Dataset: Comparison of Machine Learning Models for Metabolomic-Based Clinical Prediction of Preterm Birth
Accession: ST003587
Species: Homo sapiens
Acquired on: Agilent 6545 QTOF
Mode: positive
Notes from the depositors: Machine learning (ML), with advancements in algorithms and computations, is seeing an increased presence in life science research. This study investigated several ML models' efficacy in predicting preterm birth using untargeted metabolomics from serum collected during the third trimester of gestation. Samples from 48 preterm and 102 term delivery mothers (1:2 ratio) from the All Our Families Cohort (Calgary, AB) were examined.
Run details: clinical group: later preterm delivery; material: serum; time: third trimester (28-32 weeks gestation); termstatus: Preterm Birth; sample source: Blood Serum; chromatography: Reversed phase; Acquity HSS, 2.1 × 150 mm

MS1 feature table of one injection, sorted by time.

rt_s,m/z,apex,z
504,494.284,5.1e2,-
504,588.430,4.9e2,-
505,367.172,2.0e3,1
505,476.295,1.3e3,-
505,347.182,1.1e3,-
505,531.219,8.2e2,-
505,57.069,5.9e2,-
505,473.817,4.7e2,2
505,463.231,4.5e2,-
505,333.137,4.4e2,-
505,593.386,2.3e3,-
505,242.070,9.5e2,-
505,137.523,7.3e2,-
505,181.039,5.5e2,-
505,638.414,4.9e2,-
505,159.525,4.6e2,-
505,307.048,1.9e3,-
505,233.153,1.5e3,-
505,121.029,6.8e2,-
505,172.052,6.3e2,-
506,269.172,1.5e3,-
506,454.282,1.1e3,2
506,93.989,6.2e2,-
506,114.502,5.4e2,-
506,340.023,4.7e2,-
506,180.038,4.2e2,-
506,171.138,4.5e2,-
506,379.208,8.9e2,-
506,209.117,4.9e2,-
507,544.404,6.0e2,-
507,255.099,1.1e3,-
507,251.127,7.9e2,-
508,432.268,8.5e2,2
508,437.192,2.1e3,1
508,500.378,7.1e2,-
508,343.208,5.5e2,-
509,445.198,6.1e2,-
509,439.229,4.5e2,-
509,333.203,1.9e3,1
509,461.943,4.5e2,3
510,337.162,4.7e2,-
510,219.174,8.3e2,-
511,456.352,7.0e2,-
511,363.177,2.1e3,1
511,489.302,1.5e3,-
511,339.177,9.4e2,-
511,561.360,1.5e3,1
512,231.135,1.9e3,1
512,387.234,5.6e2,-
512,410.256,5.5e2,-
512,335.218,1.2e3,-
512,659.407,6.4e2,2
512,122.097,8.1e2,-
512,121.088,6.4e2,-
512,183.175,4.8e2,-
512,201.185,4.3e2,-
513,431.260,4.5e2,-
513,277.141,5.7e2,-
514,269.208,1.3e3,-
514,637.895,4.3e2,-
514,462.311,1.0e3,-
514,615.381,9.1e2,-
514,475.287,5.9e2,-
515,186.185,1.1e3,-
515,519.312,5.1e2,-
515,412.325,4.4e2,-
515,84.959,1.4e3,-
515,491.299,6.5e2,-
515,249.146,5.5e2,-
515,513.313,4.2e2,-
516,415.210,7.6e2,-
516,615.883,6.6e2,2
516,321.166,6.6e2,-
516,185.190,5.1e2,-
516,453.166,4.6e2,-
516,563.339,4.3e2,-
517,195.583,6.5e2,-
517,308.125,1.7e3,1
517,286.143,8.9e2,-
517,347.182,8.0e2,-
517,469.287,7.8e2,-
518,353.193,4.7e2,-
518,223.130,4.4e2,-
518,593.870,5.3e2,-
519,98.984,7.3e2,-
519,447.775,5.5e2,-
519,348.989,2.0e3,-
519,306.208,9.1e2,-
519,261.145,8.2e2,-
519,352.983,5.5e2,-
519,350.986,1.8e3,-
519,327.007,7.2e2,-
520,571.354,1.0e3,-
520,289.177,6.7e2,-
520,329.005,6.5e2,-
520,417.224,6.2e2,-
520,373.255,1.1e3,-
520,239.125,5.9e2,-
521,571.856,7.0e2,-
521,269.172,6.2e2,-
521,447.273,1.1e3,-
522,255.195,7.7e2,-
522,258.279,4.8e2,-
522,184.591,4.6e2,-
522,345.203,1.4e3,-
522,435.234,4.9e2,-
522,425.260,1.5e3,-
522,361.258,1.2e3,-
522,237.184,5.8e2,-
522,301.253,4.5e2,-
522,257.175,4.3e2,-
522,271.190,4.2e2,-
523,517.275,1.0e3,-
523,333.203,9.6e2,-
523,343.247,1.2e3,-
523,200.105,7.0e2,-
523,444.797,4.5e2,-
524,664.423,1.1e3,-
524,324.216,1.1e3,-
525,195.583,2.1e3,2
525,304.299,6.9e2,-
525,549.843,6.5e2,-
525,179.106,6.5e2,-
525,235.166,1.4e3,-
525,527.830,6.2e2,-
525,355.148,5.1e2,-
525,425.762,5.7e2,-
526,665.437,4.3e2,-
526,527.329,1.1e3,-
526,379.171,6.0e2,-
526,403.749,5.9e2,-
526,400.770,5.6e2,-
526,616.462,4.8e2,-
526,422.783,5.0e2,-
527,505.317,8.6e2,-
527,739.479,8.6e2,1
527,381.234,1.6e3,2
527,403.248,1.5e3,-
527,329.229,1.2e3,-
527,433.254,5.1e2,-
528,237.146,1.4e3,-
528,183.175,4.9e2,-
528,351.215,1.1e3,-
528,393.285,4.6e2,-
528,386.252,1.6e3,1
528,295.153,1.0e3,-
528,313.164,9.3e2,-
528,369.226,6.3e2,-
528,426.299,5.0e2,-
528,221.116,4.6e2,-
528,367.172,4.3e2,-
529,407.182,1.2e3,-
529,431.260,5.7e2,-
529,490.290,4.2e2,-
529,505.817,5.1e2,-
529,483.302,8.1e2,2
529,347.218,6.1e2,-
529,279.156,5.8e2,-
530,357.203,1.1e3,-
530,331.142,9.6e2,-
530,468.308,9.2e2,-
530,690.498,4.3e2,-
530,695.454,2.0e3,-
530,163.586,1.7e3,-
530,269.172,6.3e2,-
531,319.187,1.2e3,1
531,777.393,8.9e2,1
531,432.251,6.3e2,-
531,404.218,6.2e2,-
531,254.100,1.1e3,-
531,696.457,6.5e2,-
531,425.148,4.5e2,-
531,160.562,1.4e3,-
531,233.587,1.2e3,2
531,339.213,8.5e2,-
531,285.107,4.2e2,-
532,181.076,6.6e2,-
532,359.221,5.1e2,-
533,651.427,3.0e3,1
533,646.472,5.7e2,-
534,296.162,1.7e3,-
534,564.347,5.0e2,-
534,274.180,1.0e3,-
534,644.402,6.6e2,-
534,449.213,5.2e2,-
534,666.415,4.9e2,2
534,539.856,4.5e2,-
535,267.193,7.3e2,-
535,305.172,9.3e2,-
535,115.963,5.6e2,-
535,335.182,4.4e2,-
535,323.182,4.2e2,-
536,251.198,1.7e3,-
536,276.195,1.3e3,-
536,363.177,1.2e3,1
536,325.162,7.5e2,-
536,291.193,6.1e2,-
536,244.129,6.0e2,-
536,241.119,5.8e2,-
536,644.903,4.7e2,-
536,461.289,4.6e2,-
536,295.112,4.5e2,-
536,247.167,2.6e3,1
536,299.081,1.8e3,-
536,323.146,1.0e3,-
536,238.111,7.5e2,-
536,285.107,5.8e2,-
536,569.328,5.3e2,-
536,351.177,4.9e2,-
536,90.976,4.6e2,-
536,411.205,1.4e3,-
536,140.068,9.6e2,-
536,501.177,5.0e2,-
536,313.234,4.9e2,-
536,293.172,4.7e2,-
537,281.209,1.2e3,-
537,271.087,1.1e3,-
537,405.224,9.2e2,-
537,333.166,8.9e2,-
537,285.146,8.5e2,-
537,197.084,7.2e2,-
537,341.156,6.7e2,-
537,306.206,6.2e2,-
537,331.149,5.5e2,-
537,263.161,4.9e2,-
537,324.217,4.4e2,-
537,497.271,9.4e2,-
537,297.110,6.1e2,-
537,425.214,2.8e3,1
537,278.209,1.5e3,-
537,602.446,7.3e2,-
537,542.334,6.6e2,-
537,623.341,5.7e2,-
538,241.178,2.8e3,1
538,645.323,6.8e2,-
538,297.145,4.7e2,-
538,209.190,1.3e3,-
538,520.321,9.6e2,-
538,61.007,7.6e2,-
538,622.389,7.4e2,2
539,608.404,1.1e3,-
539,261.145,6.4e2,-
539,380.255,5.9e2,-
539,395.230,1.2e3,1
539,303.192,6.1e2,-
539,281.137,5.1e2,-
539,135.081,5.1e2,-
539,354.203,4.4e2,-
539,191.179,6.9e2,-
540,494.252,1.6e3,1
540,119.086,1.3e3,-
540,514.315,1.2e3,-
540,234.149,1.3e3,-
540,498.809,7.2e2,-
540,473.264,4.4e2,-
540,227.083,1.1e3,-
540,520.822,5.4e2,-
541,285.203,7.6e2,-
541,187.586,1.1e3,-
541,339.154,4.2e2,-
541,490.289,2.7e3,1
541,295.189,2.4e3,1
541,253.631,1.9e3,2
541,600.877,4.6e2,-
541,517.843,4.4e2,-
541,515.316,4.3e2,-
542,558.419,9.5e2,-
542,141.591,5.9e2,-
542,297.240,5.4e2,-
542,255.193,5.3e2,-
542,298.177,5.2e2,-
542,310.235,5.7e2,-
542,578.864,4.5e2,-
543,476.295,2.0e3,2
543,495.830,6.4e2,-
543,186.185,6.1e2,-
543,271.130,4.5e2,-
543,176.143,1.7e3,-
543,498.308,1.3e3,-
544,239.162,6.8e2,-
544,619.401,9.3e2,1
544,600.376,6.5e2,-
544,224.143,5.2e2,-
544,473.817,8.1e2,-
545,122.097,8.8e2,-
545,183.174,4.8e2,-
546,198.186,4.8e2,-
546,454.784,1.1e3,-
546,121.088,6.2e2,-
546,451.804,1.0e3,2
546,514.393,8.7e2,-
547,405.224,1.2e3,-
547,547.344,1.2e3,-
547,275.161,7.6e2,-
547,239.143,6.6e2,-
547,578.362,6.5e2,-
547,451.163,5.0e2,-
547,233.153,4.5e2,-
547,454.282,2.6e3,1
547,251.164,1.4e3,-
547,274.180,7.6e2,-
548,520.352,1.4e3,-
548,473.145,6.0e2,-
548,292.190,9.1e2,-
549,198.602,9.1e2,-
549,255.157,5.6e2,-
549,474.319,5.1e2,-
549,220.134,4.3e2,-
549,432.770,1.4e3,-
549,307.224,9.6e2,-
549,293.208,8.1e2,-
549,556.349,6.8e2,-
549,329.208,1.0e3,-
550,429.791,1.1e3,-
550,494.323,8.4e2,-
550,425.214,5.9e2,-
550,518.323,2.4e3,-
550,615.381,6.4e2,2
551,432.268,2.7e3,1
551,278.639,7.3e2,-
551,540.305,8.4e2,-
551,470.367,8.0e2,-
551,841.547,4.4e2,-
552,430.292,5.4e2,-
552,556.851,4.4e2,-
552,512.216,7.4e2,-
553,235.167,7.4e2,-
553,495.190,1.4e3,1
553,365.171,1.4e3,1
553,324.141,1.4e3,-
553,797.521,9.4e2,-
553,534.336,5.2e2,2
553,542.323,1.1e3,-
553,242.118,6.1e2,-
554,319.187,8.2e2,-
554,408.279,5.3e2,-
554,445.198,5.2e2,-
554,445.278,5.2e2,-
554,593.870,5.0e2,-
554,722.464,7.0e2,-
554,356.279,6.4e2,-
555,407.778,1.0e3,-
555,300.157,5.4e2,-
555,278.175,8.7e2,-
556,397.255,6.6e2,-
556,351.133,4.4e2,-
556,593.367,8.9e2,-
556,219.175,5.9e2,-
556,153.591,5.4e2,-
557,388.243,2.9e3,-
557,571.355,1.2e3,-
557,439.229,9.4e2,-
557,186.186,5.4e2,-
557,265.156,5.1e2,-
557,265.178,4.3e2,-
557,452.275,4.2e2,-
557,244.227,6.5e2,-
557,512.323,4.7e2,-
557,272.258,4.5e2,-
557,753.495,2.1e3,1
557,191.179,5.1e2,-
557,204.139,4.4e2,-
558,351.156,7.9e2,-
558,305.208,2.1e3,-
558,325.198,1.2e3,-
558,568.877,6.5e2,2
558,330.226,5.6e2,-
558,313.200,5.2e2,-
558,279.098,1.4e3,-
558,295.189,1.1e3,-
558,388.744,1.0e3,-
558,571.857,8.1e2,-
558,358.258,5.2e2,-
559,748.539,4.9e2,-
559,385.764,4.5e2,-
559,199.169,5.4e2,-
559,432.300,6.7e2,-
559,306.212,5.1e2,-
560,549.844,1.0e3,2
561,651.410,5.2e2,2
561,516.305,2.5e3,1
561,266.639,2.0e3,2
561,710.472,1.2e3,-
561,546.864,7.9e2,2
561,267.193,5.6e2,-
561,549.341,2.0e3,1
561,704.513,7.4e2,-
561,383.166,6.8e2,-
562,527.830,1.2e3,-
562,366.229,9.0e2,-
562,262.141,4.4e2,-
562,365.172,9.9e2,-
563,269.136,1.2e3,-
563,415.210,9.7e2,-
563,336.165,5.6e2,-
563,231.159,6.1e2,-
564,629.396,4.4e2,2
564,353.228,4.3e2,-
564,527.329,2.2e3,1
564,170.097,8.8e2,-
